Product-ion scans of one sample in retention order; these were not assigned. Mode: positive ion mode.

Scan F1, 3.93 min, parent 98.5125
88.0226, 889 | 97.0075, 1000

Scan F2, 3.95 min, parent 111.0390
79.0151, 812 | 87.0034, 562 | 96.0075, 888 | 99.0151, 763 | 101.0352, 1000

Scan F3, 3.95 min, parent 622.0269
156.0648, 408 | 245.9359, 358 | 254.8636, 408 | 281.9072, 583 | 287.9475, 350 | 352.9402, 433 | 356.9403, 433 | 356.9891, 358 | 393.9715, 442 | 413.9895, 392 | 421.8374, 392 | 463.2125, 400 | 510.9847, 442 | 540.0449, 342 | 566.0471, 333 | 571.0150, 342 | 605.1938, 433 | 622.0327, 1000

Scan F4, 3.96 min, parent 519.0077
288.9300, 500 | 302.9305, 315 | 310.8676, 400 | 341.9309, 338 | 347.1414, 377 | 356.2833, 500 | 392.7810, 315 | 453.1611, 492 | 473.8240, 385 | 476.3329, 385 | 480.9477, 338 | 499.5003, 408 | 507.3958, 569 | 507.4809, 323 | 507.9915, 623 | 508.5160, 354 | 510.0773, 431 | 519.0034, 1000

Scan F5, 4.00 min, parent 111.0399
79.0194, 768 | 96.0114, 683 | 97.0280, 976 | 98.8668, 195 | 99.0131, 1000 | 99.8894, 171 | 108.0202, 634

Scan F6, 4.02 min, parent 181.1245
127.0941, 269 | 139.9598, 142 | 139.9810, 343 | 141.9211, 324 | 141.9559, 301 | 162.0166, 137 | 162.9288, 192 | 163.0334, 301 | 163.1157, 1000 | 163.1802, 50 | 163.2132, 100 | 164.1167, 233 | 169.0735, 247 | 177.9743, 224 | 181.1248, 712

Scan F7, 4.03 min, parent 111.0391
77.9959, 326 | 87.0044, 353 | 88.0240, 1000 | 97.0290, 293 | 100.0345, 349 | 105.0143, 234 | 109.0205, 151

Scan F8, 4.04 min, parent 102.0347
88.0230, 464 | 90.5246, 427 | 97.0310, 1000 | 99.5294, 464 | 100.1797, 261

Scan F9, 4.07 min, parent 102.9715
79.0166, 414 | 88.0225, 492 | 90.0202, 578 | 97.0270, 1000 | 98.0047, 141

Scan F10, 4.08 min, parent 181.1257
81.0397, 374 | 95.0282, 383 | 127.0962, 565 | 128.0933, 339 | 138.9501, 391 | 141.9565, 322 | 145.1004, 435 | 159.9706, 426 | 161.9734, 435 | 163.0404, 461 | 163.1148, 1000 | 164.1134, 365 | 181.1255, 713

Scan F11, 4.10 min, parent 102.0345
85.0305, 461 | 88.0225, 191 | 97.0277, 1000

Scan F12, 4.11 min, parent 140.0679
82.0235, 171 | 84.9607, 222 | 88.1009, 43 | 88.9276, 47 | 97.9909, 231 | 120.9789, 167 | 121.0270, 568 | 121.0467, 231 | 140.0682, 1000

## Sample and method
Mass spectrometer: maXis
Run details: method: C18 positive ESI, maXis Q-TOF; run type: blank
Project: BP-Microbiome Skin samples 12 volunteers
